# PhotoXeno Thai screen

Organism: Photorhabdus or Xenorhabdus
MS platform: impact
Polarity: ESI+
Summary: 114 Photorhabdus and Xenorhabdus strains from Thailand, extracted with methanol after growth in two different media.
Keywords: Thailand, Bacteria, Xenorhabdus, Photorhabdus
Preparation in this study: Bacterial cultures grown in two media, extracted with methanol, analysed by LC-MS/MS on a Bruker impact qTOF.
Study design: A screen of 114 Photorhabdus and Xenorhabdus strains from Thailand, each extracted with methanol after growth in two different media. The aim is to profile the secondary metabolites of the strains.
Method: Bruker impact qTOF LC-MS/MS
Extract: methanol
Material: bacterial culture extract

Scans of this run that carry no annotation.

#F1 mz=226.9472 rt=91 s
{"mz": [103.0534,108.9864,115.0525,117.0574,118.0627,128.0485,129.0707,130.0635,138.0524,142.0670,154.0642,155.0600,156.0738,157.0746,158.9641,168.0727,169.0763,182.0870,183.0900,211.1118,212.1188,224.2325],
 "intensity": [0.080,0.104,0.086,0.119,0.111,0.316,0.173,0.206,0.082,0.089,0.137,1.000,0.104,0.190,0.420,0.075,0.137,0.135,0.137,0.203,0.206,0.080]}

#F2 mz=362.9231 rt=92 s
{"mz": [110.0700,116.0701,158.9641,175.0335,178.1340,226.9516,298.1180],
 "intensity": [0.105,0.035,1.000,0.075,0.034,0.354,0.040]}

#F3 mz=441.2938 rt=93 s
{"mz": [116.0680,129.1026,155.1161,158.9661,160.0340,175.0341,176.0377,197.1302,213.1234,251.1404,259.1037,264.1308,287.0444,305.0544,309.0818,315.1559,327.0896,370.1714,371.1711,373.1543,410.1245,441.2976],
 "intensity": [0.081,0.040,0.036,0.061,0.061,1.000,0.076,0.035,0.244,0.081,0.036,0.049,0.102,0.081,0.050,0.083,0.046,0.217,0.039,0.048,0.049,0.803]}

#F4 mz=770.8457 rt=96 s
{"mz": [175.0342,176.0371,249.0611,264.1317,283.1047,298.1131,327.0805,327.1357,328.0807,349.0696,395.0657,397.1079,465.1121,467.1482,479.1263,480.1246,508.1475,511.1838,553.1512,631.1673,632.1708,641.1242],
 "intensity": [1.000,0.156,0.222,0.211,0.080,0.067,0.192,0.055,0.062,0.051,0.222,0.055,0.057,0.101,0.422,0.188,0.069,0.057,0.155,0.093,0.080,0.076]}

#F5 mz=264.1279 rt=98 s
{"mz": [96.0432,97.0735,97.9675,98.0592,107.0481,108.0518,110.0697,112.0265,113.0703,117.9342,119.0489,136.0754,137.0735,141.0003,153.0665,154.0731,155.0809,191.0871,261.1240,264.1291],
 "intensity": [0.050,0.030,0.173,0.114,1.000,0.132,0.048,0.035,0.135,0.031,0.101,0.508,0.052,0.054,0.060,0.211,0.198,0.043,0.074,0.129]}

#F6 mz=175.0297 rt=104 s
{"mz": [95.0484,97.0653,101.0015,101.0368,103.0525,104.0484,105.0415,110.0823,111.9851,115.0543,117.0559,118.0644,123.0906,128.0479,129.0431,129.0569,130.0645,131.0721,132.0445,140.0504,156.0661,157.0756],
 "intensity": [0.110,0.057,0.094,0.085,0.204,0.239,0.059,0.066,0.057,0.138,0.182,0.236,0.092,0.490,0.062,0.060,1.000,0.074,0.352,0.060,0.085,0.153]}

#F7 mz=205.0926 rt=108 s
{"mz": [115.0533,116.0580,117.0564,118.0641,119.0674,130.0643,132.0799,142.0643,143.0721,144.0796,146.0593,147.0628,155.0594,159.0916,170.0598,188.0702],
 "intensity": [0.360,0.048,0.257,1.000,0.087,0.195,0.226,0.182,0.375,0.278,0.627,0.061,0.030,0.094,0.100,0.093]}

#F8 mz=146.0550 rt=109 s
{"mz": [101.0371,102.0456,103.0535,105.0431,115.0532,116.0575,117.0563,118.0645,119.0678,127.0524,128.0469,129.0536,142.0653,143.0723,144.0795],
 "intensity": [0.047,0.041,0.090,0.041,0.662,0.091,1.000,0.747,0.059,0.063,0.036,0.038,0.091,0.338,0.317]}

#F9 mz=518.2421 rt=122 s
{"mz": [105.0655,107.0472,116.0696,120.0794,136.0751,155.0805,202.0820,203.0667,215.1391,233.1286,259.1107,261.1234,262.1267,268.0924,281.1149,286.1034,304.1142,357.1757,375.1881,385.1710,403.1808],
 "intensity": [0.035,0.046,0.102,0.038,0.148,0.093,0.037,0.051,0.037,0.033,0.052,1.000,0.163,0.039,0.033,0.159,0.068,0.037,0.043,0.092,0.043]}

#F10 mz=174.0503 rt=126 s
{"mz": [96.0559,101.0019,102.0536,103.0518,104.0479,105.0496,108.0794,110.0843,111.9853,117.0550,118.0640,119.0454,119.0659,123.0910,128.0492,129.0468,129.0664,130.0652,132.0438,132.0804,133.0450,146.0591],
 "intensity": [0.069,0.064,0.062,0.183,0.411,0.116,0.064,0.068,0.150,0.355,0.539,0.068,0.105,0.072,1.000,0.230,0.171,0.722,0.938,0.077,0.110,0.395]}

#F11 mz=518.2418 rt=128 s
{"mz": [107.0477,116.0695,136.0751,155.0809,233.1276,261.1232,262.1264,286.1031,304.1140,385.1727],
 "intensity": [0.052,0.042,0.143,0.057,0.043,1.000,0.121,0.067,0.037,0.034]}

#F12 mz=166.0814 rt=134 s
{"mz": [95.0603,96.0427,98.0940,100.9542,103.0522,104.0539,106.0537,107.0591,108.0666,108.1060,115.0551,120.0799,121.0544,121.0751,122.0815,124.1110,128.0460,131.0202,134.0696,139.0881,141.0250,149.0715],
 "intensity": [0.108,0.145,0.078,0.069,0.601,0.071,0.076,0.156,0.350,0.080,0.212,0.706,0.073,1.000,0.395,0.080,0.089,0.076,0.084,0.080,0.080,0.104]}

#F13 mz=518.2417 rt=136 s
{"mz": [105.0648,107.0475,116.0697,136.0755,155.0809,200.0552,203.0658,215.1390,258.1089,260.0877,261.1236,262.1272,268.0929,286.1034,287.1069,304.1141,357.1762,375.1873,385.1717,386.1746,403.1835,518.2450],
 "intensity": [0.188,0.068,0.348,0.127,0.067,0.093,0.187,0.254,0.103,0.077,1.000,0.153,0.114,0.716,0.088,0.355,0.134,0.263,0.428,0.067,0.309,0.118]}

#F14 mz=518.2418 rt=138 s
{"mz": [105.0647,107.0483,116.0695,136.0748,155.0813,200.0548,203.0662,215.1386,258.1077,261.1234,262.1266,268.0930,276.1193,286.1034,287.1057,304.1145,305.1166,357.1766,375.1879,385.1712,403.1819,518.2438],
 "intensity": [0.127,0.044,0.193,0.152,0.042,0.047,0.097,0.110,0.038,1.000,0.139,0.056,0.038,0.362,0.039,0.179,0.034,0.091,0.119,0.209,0.184,0.070]}

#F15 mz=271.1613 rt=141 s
{"mz": [97.9682,98.0588,103.0539,110.0711,113.0703,116.0484,120.0796,124.1110,129.0647,130.0638,142.1220,144.0439,145.0472,154.0718,157.0602,169.1338,184.0861,197.1282,198.1319,207.1492,212.1178,213.1222],
 "intensity": [0.082,0.113,0.052,0.068,0.060,0.128,0.175,0.048,0.062,0.166,0.105,1.000,0.141,0.056,0.082,0.086,0.110,0.583,0.049,0.067,0.181,0.057]}

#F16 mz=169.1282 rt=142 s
{"mz": [101.0373,102.0452,103.0561,104.0488,105.0437,107.0595,108.0685,109.0860,111.0545,111.9843,117.0543,118.0623,120.0806,121.0751,122.0826,123.0909,128.0480,132.0437,132.0684,134.0718,146.0590,153.9959],
 "intensity": [0.098,0.072,0.074,0.248,0.068,0.126,0.199,0.079,0.105,0.392,0.199,0.269,0.157,1.000,0.207,0.093,0.450,0.450,0.068,0.078,0.211,0.146]}

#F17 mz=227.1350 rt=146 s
{"mz": [97.9674,108.0435,110.0707,116.0490,116.0699,119.0590,120.0560,125.0712,129.1016,133.0749,138.9933,139.0862,140.0498,144.0440,145.0464,158.0270,181.0991,181.1317,186.0583,210.0767,212.0388,213.0362],
 "intensity": [0.125,0.160,0.104,0.269,0.139,0.046,0.046,0.092,0.068,0.065,0.048,0.064,0.062,1.000,0.080,0.229,0.059,0.067,0.055,0.064,0.210,0.053]}

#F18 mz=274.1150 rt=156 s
{"mz": [98.0598,112.0871,113.0702,118.0635,120.0796,130.0647,141.1387,144.0435,154.0732,155.0599,157.0602,157.0740,167.0613,169.0762,169.1335,183.0919,184.0872,185.0893,197.1283,198.1319,212.1185,213.1214],
 "intensity": [0.154,0.049,0.190,0.052,0.257,0.258,0.064,0.156,0.141,0.162,0.269,0.114,0.082,0.100,0.162,0.082,0.416,0.053,1.000,0.118,0.914,0.135]}

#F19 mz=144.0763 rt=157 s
{"mz": [95.0603,97.0906,97.9673,102.0109,102.0427,103.0528,104.0565,113.0292,115.0537,116.0563,116.9106,117.0561,117.0708,127.0543,128.0495,129.0481,130.0836,134.9179,140.0492,141.0566,142.0650,144.0798],
 "intensity": [0.099,0.094,0.076,0.090,0.123,0.500,0.090,0.094,0.901,0.208,0.146,0.363,0.250,0.278,0.490,0.250,0.099,0.179,0.123,0.132,0.260,1.000]}

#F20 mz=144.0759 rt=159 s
{"mz": [97.9692,98.0960,99.0523,101.0181,102.0451,103.0536,105.0426,115.0534,116.0597,117.0564,117.0680,118.0665,120.0451,123.0882,126.9603,127.0519,128.0515,129.0465,130.9688,135.0922,141.0524,144.0790],
 "intensity": [0.146,0.124,0.112,0.094,0.135,0.693,0.259,0.917,0.198,0.352,0.281,0.135,0.124,0.142,0.101,0.094,0.176,0.101,0.086,0.090,0.142,1.000]}

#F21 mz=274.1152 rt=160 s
{"mz": [98.0589,100.0744,110.0701,113.0700,118.0643,120.0800,124.1116,130.0641,141.1367,144.0441,154.0731,155.0602,157.0608,169.0760,169.1337,183.0919,184.0865,197.1286,198.1315,212.1178,213.1201],
 "intensity": [0.130,0.050,0.060,0.055,0.030,0.171,0.077,0.131,0.059,0.058,0.105,0.033,0.115,0.034,0.170,0.031,0.145,1.000,0.100,0.346,0.068]}

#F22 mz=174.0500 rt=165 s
{"mz": [95.0580,101.0024,101.0386,102.0435,103.0522,104.0484,105.0510,115.0536,117.0560,118.0636,119.0648,127.0534,128.0486,129.0498,130.0389,130.0648,130.0873,131.0602,132.0439,133.0488,143.0700,146.0591],
 "intensity": [0.076,0.100,0.139,0.046,0.064,0.508,0.086,0.168,0.442,0.535,0.043,0.063,1.000,0.174,0.041,0.048,0.032,0.031,0.959,0.092,0.045,0.281]}

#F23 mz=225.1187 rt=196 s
{"mz": [108.0444,116.0680,125.0702,134.9552,153.0652,153.1015,158.0266,181.0974,212.0373],
 "intensity": [0.035,0.032,1.000,0.032,0.031,0.331,0.064,0.640,0.113]}

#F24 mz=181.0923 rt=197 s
{"mz": [97.9672,98.0594,100.9311,101.0019,108.0669,108.0800,112.1118,113.0347,114.0894,115.0535,120.0789,121.0771,122.0598,122.0822,124.0774,125.0703,131.0692,135.0903,136.0939,141.9571,153.1001,156.0762],
 "intensity": [0.399,0.179,0.110,0.316,0.096,0.175,0.455,0.117,0.153,0.270,0.120,0.206,0.098,0.196,0.091,1.000,0.120,0.354,0.151,0.096,0.316,0.100]}

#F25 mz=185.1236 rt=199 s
{"mz": [95.0593,97.9670,112.1106,113.0336,113.1134,114.0895,115.0536,116.0486,117.0562,118.0640,125.0705,126.0731,128.0509,129.0585,130.0634,140.1078,143.0714,144.0435,145.0503,156.0444,160.0752,183.0916],
 "intensity": [0.057,0.149,0.269,0.128,0.035,0.167,0.103,0.334,0.089,0.045,0.149,0.052,0.079,0.071,0.079,0.048,0.076,1.000,0.159,0.062,0.097,0.052]}

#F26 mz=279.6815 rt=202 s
{"mz": [103.0531,105.0320,110.0701,115.0529,120.0801,132.0108,142.0410,183.1493,190.0779,191.0857,192.0930,193.0972,195.1503,202.0780,203.0851,204.0929,205.0997,206.1512,219.0801,220.0882,221.0913,235.1114],
 "intensity": [0.095,0.088,0.138,0.064,0.201,0.043,0.039,0.111,0.077,0.569,1.000,0.158,0.041,0.194,0.274,0.142,0.199,0.182,0.075,0.998,0.166,0.060]}

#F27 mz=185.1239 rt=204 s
{"mz": [97.9661,100.9298,103.0517,109.0755,112.1112,113.0341,113.1122,114.0907,115.0533,116.0490,118.0642,118.9407,122.0829,125.0699,128.0577,128.9358,135.0937,140.1062,144.0441,181.0986,182.1006,183.0894],
 "intensity": [0.092,0.044,0.066,0.107,0.363,0.076,0.053,0.066,0.054,0.278,0.039,0.039,0.109,0.169,0.061,0.063,0.069,0.087,1.000,0.116,0.069,0.041]}

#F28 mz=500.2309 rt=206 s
{"mz": [115.0492,116.0695,117.0727,129.1015,143.0456,173.1272,185.0561,215.1391,240.0985,258.1087,268.0925,269.0964,286.1028,287.1069,339.1661,340.1715,357.1769,367.1610,368.1641,385.1722,386.1768,500.2298],
 "intensity": [0.033,0.784,0.036,0.036,0.037,0.051,0.375,0.154,0.222,0.222,1.000,0.092,0.700,0.067,0.249,0.052,0.073,0.529,0.122,0.151,0.055,0.098]}

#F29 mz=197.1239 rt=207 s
{"mz": [95.0574,98.0581,100.0734,103.0522,105.0681,107.0105,108.0440,108.0822,112.0246,114.9686,116.9767,124.1118,125.0714,130.0643,135.0424,136.0962,143.0599,153.0790,154.0728,164.1079,169.1346,180.1041],
 "intensity": [0.338,1.000,0.297,0.415,0.246,0.625,0.395,0.625,0.267,0.241,0.241,0.513,0.328,0.436,0.487,0.482,0.595,0.364,0.831,0.415,0.718,0.251]}

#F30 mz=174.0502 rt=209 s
{"mz": [95.0476,101.0377,103.0522,104.0483,115.0549,117.0562,118.0642,119.0668,128.0486,129.0473,130.0635,132.0437,133.0470,145.0755,146.0593],
 "intensity": [0.034,0.067,0.032,0.559,0.034,0.248,0.533,0.082,0.951,0.149,0.086,1.000,0.115,0.033,0.271]}

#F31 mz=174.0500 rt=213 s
{"mz": [101.0376,104.0488,105.0445,117.0564,118.0645,119.0676,128.0488,129.0465,130.0637,131.0591,132.0435,133.0471,146.0592],
 "intensity": [0.076,0.440,0.065,0.228,0.519,0.064,0.944,0.132,0.048,0.034,1.000,0.069,0.301]}

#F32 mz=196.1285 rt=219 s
{"mz": [98.0586,105.0692,106.0637,107.0839,108.0796,109.0835,111.0429,111.0662,122.0578,124.1106,126.0542,126.0899,134.0603,135.0919,136.0744,140.0701,149.1064,150.1267,152.0699,153.0778,154.0849,178.1229],
 "intensity": [0.080,0.097,0.058,0.123,1.000,0.059,0.128,0.059,0.162,0.058,0.080,0.062,0.093,0.097,0.175,0.316,0.092,0.146,0.066,0.369,0.565,0.078]}

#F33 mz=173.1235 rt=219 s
{"mz": [96.0801,101.0373,104.0481,117.0568,118.0639,119.0690,128.0490,129.0442,130.0403,130.0673,132.0439,133.0472,146.0591],
 "intensity": [0.050,0.041,0.314,0.217,0.500,0.040,1.000,0.232,0.038,0.055,0.855,0.086,0.305]}

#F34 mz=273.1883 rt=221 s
{"mz": [103.0535,110.0700,112.0856,116.0698,120.0798,121.0837,130.0644,130.0947,146.0596,158.0923,175.1192,186.0937,188.0712,231.1135],
 "intensity": [0.095,0.034,0.041,0.103,1.000,0.060,0.045,0.037,0.034,0.109,0.079,0.046,0.045,0.069]}

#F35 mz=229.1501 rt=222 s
{"mz": [96.0424,103.0527,107.0480,115.0539,116.0495,118.0644,120.0796,125.0703,130.0645,143.0719,144.0440,144.0779,153.1023,154.0639,156.0791,158.0957,159.0985,168.0806,169.0775,181.0981,183.0915,214.0878],
 "intensity": [0.187,0.670,0.302,0.245,0.114,0.346,0.275,1.000,0.231,0.494,0.154,0.195,0.179,0.283,0.185,0.593,0.164,0.234,0.146,0.992,0.494,0.137]}

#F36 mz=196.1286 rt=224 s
{"mz": [95.0587,98.0592,105.0686,106.0647,107.0708,107.0841,108.0428,108.0795,109.0836,111.0448,122.0591,122.0945,126.0539,135.1030,136.0755,140.0697,150.1269,152.0701,153.0777,154.0853,155.0866,178.1215],
 "intensity": [0.062,0.104,0.101,0.062,0.064,0.148,0.059,1.000,0.054,0.062,0.102,0.046,0.067,0.045,0.151,0.352,0.127,0.095,0.375,0.508,0.057,0.096]}

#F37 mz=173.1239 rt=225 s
{"mz": [101.0368,103.0532,104.0482,105.0503,117.0567,118.0643,119.0665,128.0487,128.1058,129.0450,130.0649,131.0624,132.0439,133.0486,146.0592],
 "intensity": [0.047,0.072,0.579,0.055,0.245,0.537,0.035,1.000,0.035,0.165,0.098,0.061,0.852,0.055,0.250]}

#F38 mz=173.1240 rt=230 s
{"mz": [101.0378,104.0479,105.0337,105.0506,115.0532,116.0530,117.0569,118.0642,119.0661,128.0489,128.1075,129.0459,130.0644,132.0436,132.1020,133.0477,142.0631,145.0771,146.0602,147.0631,169.0757,170.0781],
 "intensity": [0.078,0.427,0.032,0.036,0.199,0.053,0.213,0.509,0.035,1.000,0.045,0.102,0.073,0.972,0.042,0.080,0.035,0.042,0.290,0.045,0.123,0.048]}

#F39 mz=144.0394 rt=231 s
{"mz": [98.9469,103.0541,104.0139,106.0414,115.0390,115.0530,116.0482,116.9095,117.0547,117.0666,118.0650,121.0760,124.9661,128.0479,129.0473,130.0500,131.0620,132.9244,138.1034,140.0704,142.0632],
 "intensity": [0.038,0.136,0.066,0.051,0.051,0.123,1.000,0.057,0.072,0.055,0.263,0.072,0.070,0.335,0.049,0.047,0.038,0.032,0.057,0.040,0.042]}

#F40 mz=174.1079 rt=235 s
{"mz": [101.0383,103.0522,104.0481,115.0530,116.0565,117.0560,118.0638,119.0678,121.0743,128.0486,128.1059,129.0456,129.0704,130.0431,130.0649,131.0607,132.0435,132.1004,133.0476,145.0756,146.0604,170.0784],
 "intensity": [0.095,0.038,0.465,0.051,0.052,0.416,1.000,0.089,0.041,0.981,0.117,0.173,0.057,0.053,0.173,0.104,0.747,0.117,0.109,0.108,0.233,0.066]}

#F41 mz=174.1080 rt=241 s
{"mz": [95.0479,101.0382,103.0525,104.0482,115.0530,116.0025,116.0500,117.0561,118.0643,119.0668,128.0487,128.1084,129.0466,129.0679,130.0637,131.0592,132.0438,132.1018,133.0470,144.0436,145.0759,146.0607],
 "intensity": [0.037,0.069,0.052,0.336,0.080,0.043,0.059,0.478,0.748,0.068,1.000,0.069,0.093,0.051,0.145,0.044,0.909,0.086,0.101,0.049,0.073,0.278]}

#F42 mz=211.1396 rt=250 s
{"mz": [98.0588,99.0619,110.0594,112.0260,113.0700,114.0904,125.0700,126.0420,126.0778,127.0860,137.0705,138.1271,139.1302,153.0653,154.0731,155.0782,155.1536,166.1219,183.1490,184.1529,194.1177],
 "intensity": [0.748,0.044,0.048,0.064,0.044,0.310,0.040,0.031,0.048,0.067,0.071,0.481,0.038,0.166,1.000,0.106,0.203,0.035,0.365,0.035,0.038]}

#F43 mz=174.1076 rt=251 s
{"mz": [95.0484,101.0376,103.0525,104.0482,105.0345,105.0493,115.0515,116.0459,117.0566,118.0644,119.0686,128.0488,128.1057,129.0470,130.0377,130.0647,132.0437,132.1015,133.0472,133.1044,142.0518,146.0597],
 "intensity": [0.033,0.097,0.107,0.439,0.045,0.044,0.053,0.045,0.247,0.454,0.070,0.901,0.063,0.103,0.032,0.084,1.000,0.302,0.077,0.031,0.036,0.233]}

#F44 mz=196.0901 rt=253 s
{"mz": [97.9678,98.0591,103.0527,105.0693,107.0584,108.0796,109.0749,115.0530,117.0546,118.0639,120.0803,122.0588,123.0900,124.1118,132.0796,136.1111,144.0801,146.0592,149.1079,150.0907,154.0738,164.1071],
 "intensity": [0.161,0.330,0.493,0.195,0.181,0.173,0.243,0.164,0.195,0.193,1.000,0.398,0.161,0.268,0.168,0.188,0.186,0.181,0.690,0.201,0.272,0.215]}

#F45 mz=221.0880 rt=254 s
{"mz": [103.0521,105.0705,115.0529,117.0561,118.0636,120.0803,130.0632,134.9551,135.0257,135.0912,137.1060,159.0318,160.0746,165.1031,175.0864,177.1030,191.0849,192.0890,193.0975,203.0810,204.0862,221.0918],
 "intensity": [0.274,0.159,0.341,0.281,0.308,0.463,0.425,0.383,0.182,0.488,0.331,0.269,0.391,0.321,1.000,0.256,0.779,0.211,0.284,0.204,0.152,0.727]}

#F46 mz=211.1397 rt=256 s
{"mz": [96.0796,98.0591,99.0614,110.0593,112.0254,114.0904,115.0927,125.0702,126.0773,127.0860,137.0713,138.1269,139.0859,139.1311,140.0887,153.0648,154.0734,155.0763,155.1536,166.1232,167.0603,183.1489],
 "intensity": [0.046,0.739,0.050,0.276,0.048,0.815,0.061,0.075,0.073,0.078,0.067,0.583,0.463,0.081,0.046,0.240,1.000,0.109,0.200,0.078,0.048,0.322]}

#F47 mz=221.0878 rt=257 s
{"mz": [105.0433,112.0208,116.0477,118.0645,120.0792,130.0656,135.0905,141.0221,144.0457,154.0842,159.0317,166.0660,167.0750,175.0304,183.0916,189.0707,190.0787,191.0859,191.1171,192.0941,203.0604,207.0802],
 "intensity": [0.152,0.131,0.205,0.198,0.214,0.483,1.000,0.184,0.207,0.156,0.271,0.138,0.179,0.186,0.228,0.168,0.303,0.906,0.133,0.258,0.138,0.177]}

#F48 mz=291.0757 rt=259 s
{"mz": [98.0592,100.0199,110.0704,114.0903,116.0156,118.0640,120.0795,128.0485,130.0642,130.0858,136.0748,138.1271,142.0676,144.0431,146.0261,146.0590,147.0623,174.0550,183.1496,211.1440,212.1451,245.0966],
 "intensity": [0.054,0.065,0.083,0.141,0.086,0.057,0.049,0.126,0.108,0.056,0.060,0.099,0.083,0.115,0.121,0.469,0.052,0.219,0.078,1.000,0.141,0.058]}

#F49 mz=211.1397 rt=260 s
{"mz": [95.0721,96.0792,98.0588,99.0619,110.0590,112.0259,114.0903,115.0938,125.0707,126.0774,127.0858,137.0700,138.1270,139.0861,139.1313,153.0656,154.0732,155.0773,155.1537,166.1226,183.1493,194.1182],
 "intensity": [0.037,0.056,0.755,0.040,0.153,0.042,1.000,0.062,0.044,0.041,0.114,0.047,0.562,0.089,0.066,0.088,0.491,0.051,0.088,0.104,0.292,0.080]}

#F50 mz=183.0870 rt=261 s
{"mz": [115.0534,116.0560,129.0685,140.0492,141.0564,142.0640,167.0597,168.0681,181.0764],
 "intensity": [1.000,0.114,0.030,0.054,0.062,0.131,0.038,0.159,0.041]}

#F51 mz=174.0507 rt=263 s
{"mz": [95.0479,101.0372,102.0447,103.0533,104.0486,105.0447,117.0562,118.0643,119.0663,128.0490,129.0466,130.0646,131.0665,132.0437,133.0477,146.0595,158.0600],
 "intensity": [0.036,0.053,0.033,0.139,0.264,0.063,0.173,0.469,0.040,0.554,0.095,1.000,0.064,0.565,0.052,0.151,0.033]}

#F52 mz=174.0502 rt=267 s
{"mz": [101.0371,102.0451,103.0532,104.0486,105.0443,117.0563,118.0642,119.0666,128.0488,129.0476,130.0644,131.0667,132.0437,133.0469,145.0762,146.0597],
 "intensity": [0.055,0.048,0.173,0.482,0.081,0.287,0.685,0.049,0.973,0.096,1.000,0.080,0.915,0.098,0.034,0.245]}

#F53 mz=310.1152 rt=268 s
{"mz": [112.1113,137.0707,139.0861,144.0439,155.1180,165.0660,166.0689,174.0551,175.0573,183.0761,201.1234],
 "intensity": [0.030,0.045,0.051,0.181,0.049,1.000,0.086,0.030,0.045,0.191,0.045]}

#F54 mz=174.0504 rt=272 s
{"mz": [101.0377,103.0527,104.0481,105.0500,117.0564,118.0642,119.0673,128.0486,129.0472,130.0403,130.0648,132.0439,133.0473,145.0745,146.0594,174.0543],
 "intensity": [0.057,0.037,0.316,0.035,0.206,0.616,0.049,1.000,0.144,0.033,0.125,0.842,0.085,0.038,0.272,0.043]}

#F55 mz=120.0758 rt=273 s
{"mz": [102.0445,103.0529,104.0557,105.0435,117.0603,118.0617],
 "intensity": [0.071,1.000,0.185,0.202,0.084,0.185]}

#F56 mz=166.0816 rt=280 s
{"mz": [98.0929,103.0529,104.0588,105.0439,106.0473,107.0464,107.0754,108.0650,117.0570,120.0594,120.0806,122.0585,125.0003,125.0688,133.9206,135.0667,135.0885,143.0696,149.0222,151.0838,160.0265,164.1031],
 "intensity": [0.147,0.717,0.178,0.110,0.105,0.110,0.215,0.262,0.105,0.131,1.000,0.105,0.209,0.115,0.136,0.173,0.173,0.147,0.110,0.126,0.115,0.162]}

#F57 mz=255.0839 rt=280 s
{"mz": [96.0425,103.0522,110.0350,110.0590,112.0746,112.1108,122.0581,134.0701,137.0685,139.0860,140.0887,144.0446,147.0914,158.1171,161.1072,165.0654,191.1181,205.1322,209.1081,253.1530],
 "intensity": [0.057,0.037,0.140,0.259,0.036,0.071,0.042,0.065,0.039,1.000,0.064,0.076,0.033,0.102,0.048,0.112,0.100,0.061,0.041,0.031]}

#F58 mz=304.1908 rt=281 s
{"mz": [98.0595,110.0702,116.0698,118.0641,128.0486,130.0637,132.0436,143.0600,146.0592,169.1336,170.1364,171.1475,174.0546,184.1391,197.1284,198.1318,213.1241,215.0435,257.0904,296.1971,297.2004,301.0834],
 "intensity": [0.036,0.030,0.260,0.069,0.085,0.058,0.115,0.126,0.148,1.000,0.158,0.040,0.300,0.040,0.783,0.085,0.077,0.033,0.043,0.223,0.047,0.049]}

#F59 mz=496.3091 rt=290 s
{"mz": [110.0702,116.0694,120.0819,144.0453,144.1009,173.0731,174.0551,183.1491,188.0705,205.0956,211.1441,212.1458,213.1232,214.1258,245.1280,246.1311,247.1342,249.0879,326.2077,327.2086,351.6787,352.1763],
 "intensity": [0.056,0.272,0.045,0.042,0.040,0.043,0.140,0.255,0.042,0.038,0.421,0.041,1.000,0.107,0.060,0.054,0.051,0.042,0.414,0.069,0.094,0.040]}

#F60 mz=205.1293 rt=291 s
{"mz": [108.0795,110.0691,116.0482,117.0561,118.0631,120.0792,122.0602,128.0488,129.0517,130.0649,132.0553,132.0798,135.0917,144.0814,151.0857,155.0632,157.0762,160.0941,169.0771,178.0798,196.0863,203.0810],
 "intensity": [0.239,0.179,0.329,0.551,0.542,0.748,0.236,0.179,0.179,0.259,0.186,0.362,0.289,0.279,1.000,0.196,0.193,0.203,0.292,0.239,0.196,0.196]}
